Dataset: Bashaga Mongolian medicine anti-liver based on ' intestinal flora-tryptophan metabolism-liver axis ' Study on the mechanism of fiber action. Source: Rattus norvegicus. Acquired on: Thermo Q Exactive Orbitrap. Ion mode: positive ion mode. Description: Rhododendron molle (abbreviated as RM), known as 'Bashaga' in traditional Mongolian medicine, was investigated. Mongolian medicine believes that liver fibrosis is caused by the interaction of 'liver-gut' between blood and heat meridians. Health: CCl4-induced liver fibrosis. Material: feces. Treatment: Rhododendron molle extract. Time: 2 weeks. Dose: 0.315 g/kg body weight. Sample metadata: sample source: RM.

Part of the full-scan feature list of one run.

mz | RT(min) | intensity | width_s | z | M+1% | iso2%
206.9951 | 1.62 | 1.3e6 | 9 | - | - | -
216.1232 | 1.62 | 5.7e5 | 19 | - | - | -
133.0497 | 1.62 | 4.7e5 | 11 | - | - | -
297.1446 | 1.62 | 4.6e5 | 9 | - | - | -
168.0868 | 1.62 | 3.8e5 | 15 | - | - | -
254.9808 | 1.62 | 3.6e5 | 9 | - | - | -
118.1230 | 1.62 | 3.4e5 | 19 | - | - | -
189.0871 | 1.62 | 3.2e5 | 15 | - | - | -
188.0005 | 1.62 | 3.1e5 | 13 | - | - | -
402.1618 | 1.62 | 3.1e5 | 21 | - | - | -
262.1034 | 1.62 | 2.9e5 | 11 | - | - | -
156.9586 | 1.62 | 2.8e5 | 11 | - | - | -
160.9532 | 1.62 | 2.6e5 | 13 | - | - | -
347.1813 | 1.62 | 2.3e5 | 15 | - | - | -
248.1240 | 1.62 | 2.2e5 | 13 | - | - | -
258.0973 | 1.62 | 2.2e5 | 15 | - | - | -
264.1077 | 1.62 | 1.9e5 | 30 | - | - | -
175.0714 | 1.65 | 2.4e6 | 15 | - | - | -
444.1741 | 1.65 | 2.0e6 | 9 | 1 | 22 | -
132.0771 | 1.65 | 1.9e6 | 6 | - | - | -
500.1293 | 1.65 | 1.4e6 | 9 | - | - | -
443.0482 | 1.65 | 1.1e6 | 11 | - | - | -
244.0792 | 1.65 | 1.1e6 | 11 | - | - | -
104.0711 | 1.65 | 1.1e6 | 13 | - | - | -
161.0922 | 1.65 | 8.3e5 | 11 | - | - | -
232.9743 | 1.65 | 8.2e5 | 13 | - | - | -
154.0840 | 1.65 | 7.8e5 | 6 | - | - | -
365.1054 | 1.65 | 6.8e5 | 13 | - | - | -
310.1133 | 1.65 | 4.7e5 | 6 | - | - | -
360.1500 | 1.65 | 4.6e5 | 17 | - | - | -
148.9897 | 1.65 | 4.2e5 | 13 | - | - | -
146.9740 | 1.65 | 4.2e5 | 13 | - | - | -
277.0006 | 1.65 | 3.9e5 | 13 | - | - | -
145.0496 | 1.65 | 3.7e5 | 21 | - | - | -
292.1025 | 1.65 | 3.7e5 | 6 | - | - | -
337.0215 | 1.65 | 3.1e5 | 9 | - | - | -
374.1557 | 1.65 | 2.9e5 | 13 | - | - | -
116.9649 | 1.65 | 2.6e5 | 15 | - | - | -
325.1606 | 1.65 | 2.2e5 | 9 | - | - | -
307.1134 | 1.65 | 2.1e5 | 19 | - | - | -
279.0162 | 1.65 | 2.1e5 | 13 | - | - | -
150.0762 | 1.65 | 1.9e5 | 19 | - | - | -
186.0761 | 1.69 | 1.7e6 | 13 | - | - | -
222.0973 | 1.69 | 9.0e5 | 13 | - | - | -
144.0657 | 1.69 | 7.5e5 | 15 | - | - | -
215.9955 | 1.69 | 6.9e5 | 9 | - | - | -
322.0218 | 1.69 | 6.5e5 | 11 | - | - | -
126.0552 | 1.69 | 5.1e5 | 17 | - | - | -
276.0166 | 1.69 | 4.7e5 | 21 | - | - | -
325.1129 | 1.69 | 4.1e5 | 11 | - | - | -
182.0560 | 1.69 | 3.8e5 | 9 | - | - | -
226.0822 | 1.69 | 3.6e5 | 9 | - | - | -
127.0392 | 1.69 | 3.6e5 | 28 | - | - | -
184.9533 | 1.69 | 3.1e5 | 13 | - | - | -
397.0424 | 1.69 | 2.9e5 | 13 | - | - | -
306.0268 | 1.69 | 2.9e5 | 15 | - | - | -
163.0602 | 1.69 | 2.0e5 | 24 | - | - | -
255.1339 | 1.72 | 2.5e6 | 11 | 1 | 14 | -
276.1189 | 1.72 | 2.2e6 | 11 | - | - | -
190.1074 | 1.72 | 1.9e6 | 11 | - | - | -
203.1503 | 1.72 | 1.7e6 | 9 | - | - | -
208.1544 | 1.72 | 1.0e6 | 15 | - | - | -
301.1506 | 1.72 | 1.0e6 | 11 | - | - | -
168.0656 | 1.72 | 9.1e5 | 15 | - | - | -
227.1138 | 1.72 | 9.0e5 | 9 | - | - | -
337.1064 | 1.72 | 8.5e5 | 9 | - | - | -
259.1400 | 1.72 | 8.4e5 | 11 | - | - | -
187.1078 | 1.72 | 6.3e5 | 26 | - | - | -
303.1185 | 1.72 | 6.3e5 | 15 | - | - | -
229.1296 | 1.72 | 6.1e5 | 11 | - | - | -
234.1336 | 1.72 | 5.7e5 | 30 | - | - | -
230.1135 | 1.72 | 5.7e5 | 13 | - | - | -
216.0980 | 1.72 | 5.7e5 | 11 | - | - | -
317.0912 | 1.72 | 5.5e5 | 9 | - | - | -
203.1027 | 1.72 | 5.4e5 | 24 | - | - | -
239.0807 | 1.72 | 4.9e5 | 6 | - | - | -
248.1130 | 1.72 | 4.7e5 | 17 | - | - | -
254.1134 | 1.72 | 4.7e5 | 21 | - | - | -
366.1396 | 1.72 | 4.7e5 | 9 | - | - | -
247.1651 | 1.72 | 4.6e5 | 15 | - | - | -
201.0870 | 1.72 | 4.6e5 | 13 | - | - | -
219.1700 | 1.72 | 4.1e5 | 13 | - | - | -
310.1496 | 1.72 | 4.1e5 | 26 | - | - | -
172.0717 | 1.72 | 3.8e5 | 13 | - | - | -
186.0874 | 1.72 | 3.7e5 | 15 | - | - | -
274.1032 | 1.72 | 3.7e5 | 6 | - | - | -
244.1656 | 1.72 | 3.6e5 | 19 | - | - | -
231.0976 | 1.72 | 3.6e5 | 19 | - | - | -
200.0919 | 1.72 | 3.5e5 | 19 | - | - | -
234.0973 | 1.72 | 3.5e5 | 22 | - | - | -
294.1546 | 1.72 | 3.4e5 | 15 | - | - | -
100.0762 | 1.72 | 3.3e5 | 17 | - | - | -
418.1569 | 1.72 | 3.3e5 | 13 | - | - | -
215.1266 | 1.72 | 3.3e5 | 9 | - | - | -
287.2439 | 1.72 | 3.2e5 | 6 | - | - | -
242.1134 | 1.72 | 3.2e5 | 9 | - | - | -
303.1662 | 1.72 | 3.1e5 | 13 | - | - | -
216.0867 | 1.72 | 3.1e5 | 19 | - | - | -
286.1145 | 1.72 | 3.0e5 | 11 | - | - | -
243.1338 | 1.72 | 3.0e5 | 21 | - | - | -
